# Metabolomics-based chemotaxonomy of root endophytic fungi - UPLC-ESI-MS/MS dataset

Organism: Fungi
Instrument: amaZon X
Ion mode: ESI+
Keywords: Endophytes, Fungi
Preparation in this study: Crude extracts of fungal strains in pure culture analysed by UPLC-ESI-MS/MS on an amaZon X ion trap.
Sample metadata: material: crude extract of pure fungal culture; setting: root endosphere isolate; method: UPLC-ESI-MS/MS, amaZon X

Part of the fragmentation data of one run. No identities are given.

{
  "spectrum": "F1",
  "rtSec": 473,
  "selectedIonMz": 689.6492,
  "mz": [192.0871, 220.0882, 341.1708, 355.1147, 369.1185, 370.1523, 395.1930, 396.3024, 423.2222, 424.1649, 440.1924, 444.1487, 453.1781, 482.0555, 512.1934, 589.2368, 619.2203, 621.1242, 622.1851, 670.9739, 671.2758, 672.1446],
  "I": [23, 15, 42, 5, 100, 33, 15, 5, 44, 10, 6, 5, 4, 5, 11, 5, 4, 16, 6, 6, 5, 6]
}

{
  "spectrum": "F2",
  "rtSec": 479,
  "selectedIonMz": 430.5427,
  "mz": [169.1484, 227.1380, 245.1251, 303.1983, 315.2089, 317.1392, 331.2070, 335.1835, 349.1754, 353.1583, 359.1230, 367.2699, 377.1539, 378.2987, 383.1560, 393.1190, 394.1682, 395.1482, 396.1418, 411.1194, 412.2625, 413.1288],
  "I": [9, 19, 37, 13, 9, 9, 10, 10, 16, 15, 26, 9, 45, 13, 11, 24, 13, 100, 19, 65, 22, 43]
}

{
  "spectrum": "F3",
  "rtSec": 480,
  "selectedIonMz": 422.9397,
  "mz": [291.1246, 295.0168, 309.1330, 311.1453, 321.1171, 329.1272, 347.1263, 355.1033, 356.1709, 359.1870, 360.1850, 367.1048, 377.1515, 395.1900, 403.1314, 404.1696, 405.1898],
  "I": [4, 2, 2, 2, 2, 7, 3, 100, 21, 8, 2, 3, 3, 4, 36, 7, 8]
}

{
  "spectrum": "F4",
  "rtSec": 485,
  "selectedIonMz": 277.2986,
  "mz": [121.1445, 133.1305, 135.0975, 147.1533, 149.1582, 159.1538, 161.1264, 163.1308, 171.0826, 175.1526, 177.1438, 185.1248, 189.1377, 193.1340, 195.1266, 207.1334, 217.2307, 221.1471, 231.1622, 241.1785, 259.1714, 260.1797],
  "I": [28, 12, 24, 16, 20, 12, 18, 20, 29, 30, 12, 22, 28, 23, 14, 48, 75, 36, 29, 98, 100, 12]
}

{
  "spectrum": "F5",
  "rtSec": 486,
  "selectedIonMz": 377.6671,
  "mz": [215.1519, 239.0515, 247.1093, 263.1416, 275.1391, 287.1219, 291.1459, 300.1282, 303.1721, 315.0731, 317.1911, 318.2064, 321.1827, 331.1825, 332.1952, 333.1789, 334.1932, 335.1530, 341.1494, 349.1962, 359.1323, 360.1085],
  "I": [8, 8, 8, 8, 7, 6, 7, 6, 18, 7, 15, 10, 9, 74, 15, 25, 7, 12, 19, 15, 100, 12]
}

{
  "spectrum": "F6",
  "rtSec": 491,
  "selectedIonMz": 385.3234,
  "mz": [159.1346, 163.1509, 173.1444, 185.1006, 201.1469, 213.0931, 215.2111, 217.1496, 227.2502, 231.1596, 249.1414, 253.1447, 255.2127, 321.2022, 337.2476, 339.2283, 340.2380, 349.2142, 350.2303, 365.2074, 367.2139, 368.2151],
  "I": [11, 9, 9, 11, 17, 13, 18, 8, 8, 14, 9, 9, 10, 17, 15, 23, 8, 54, 10, 10, 100, 26]
}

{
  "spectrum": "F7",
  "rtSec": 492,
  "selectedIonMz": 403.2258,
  "mz": [147.1303, 159.1476, 173.1803, 189.1395, 201.1601, 203.1421, 213.1574, 215.2378, 225.1767, 245.1059, 257.1951, 259.1584, 267.1899, 321.2961, 337.1889, 339.2416, 349.2449, 350.3157, 367.2574, 368.2388, 385.2466, 386.2306],
  "I": [3, 3, 3, 3, 5, 3, 3, 4, 3, 3, 4, 3, 3, 4, 5, 7, 17, 3, 68, 11, 100, 21]
}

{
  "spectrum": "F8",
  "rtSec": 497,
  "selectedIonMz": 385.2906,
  "mz": [213.1662, 215.1756, 225.1538, 227.2544, 231.1626, 243.1476, 251.2356, 277.2150, 281.1545, 295.1685, 319.2523, 320.1569, 321.2426, 323.1494, 337.2117, 339.2713, 347.2138, 349.2307, 365.2277, 366.2148, 367.2437, 368.2042],
  "I": [9, 7, 7, 5, 19, 5, 7, 5, 4, 4, 14, 4, 8, 4, 23, 9, 10, 15, 100, 25, 32, 6]
}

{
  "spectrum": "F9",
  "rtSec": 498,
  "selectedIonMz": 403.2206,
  "mz": [173.0982, 189.1705, 201.1922, 219.1288, 243.0972, 275.0950, 281.2180, 285.1788, 309.2605, 337.2448, 339.2404, 340.1851, 341.1631, 349.2598, 355.2764, 359.2224, 367.2758, 368.2304, 383.1409, 384.2102, 385.2131, 386.2642],
  "I": [7, 5, 12, 5, 5, 11, 5, 6, 8, 5, 7, 17, 8, 15, 5, 5, 79, 8, 18, 13, 100, 10]
}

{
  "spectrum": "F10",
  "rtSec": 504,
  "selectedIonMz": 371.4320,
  "mz": [113.1031, 197.0749, 223.1194, 224.1686, 237.1996, 241.1113, 242.1293, 265.1711, 279.0927, 289.1384, 307.2035, 308.1736, 309.1515, 310.0803, 317.1609, 318.1266, 334.7427, 335.1692, 336.1615, 352.7008, 353.1838, 354.1939],
  "I": [6, 15, 8, 5, 8, 84, 14, 4, 3, 4, 56, 12, 10, 4, 20, 7, 4, 92, 22, 3, 100, 34]
}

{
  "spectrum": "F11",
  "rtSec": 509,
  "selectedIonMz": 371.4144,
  "mz": [113.1201, 197.1420, 223.1660, 237.2048, 238.2389, 241.1434, 242.1630, 262.1899, 265.1236, 279.1805, 307.2098, 308.2033, 309.1460, 317.2035, 318.1802, 325.2522, 335.1566, 336.1800, 351.1980, 352.2932, 353.1580, 354.1506],
  "I": [3, 12, 9, 6, 2, 65, 6, 2, 2, 3, 44, 11, 3, 13, 4, 3, 53, 13, 2, 2, 100, 19]
}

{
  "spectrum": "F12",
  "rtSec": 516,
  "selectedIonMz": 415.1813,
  "mz": [117.1051, 119.1435, 120.0948, 133.0660, 151.0950, 247.0177, 259.0442, 276.9957, 279.1374, 281.0947, 295.0585, 333.1306, 361.2110, 363.2473, 369.1457, 378.2330, 379.1741, 380.2150, 395.1391, 396.7433, 397.2160, 399.1422],
  "I": [5, 100, 6, 10, 5, 5, 5, 6, 8, 6, 19, 5, 23, 3, 4, 4, 16, 6, 5, 5, 29, 4]
}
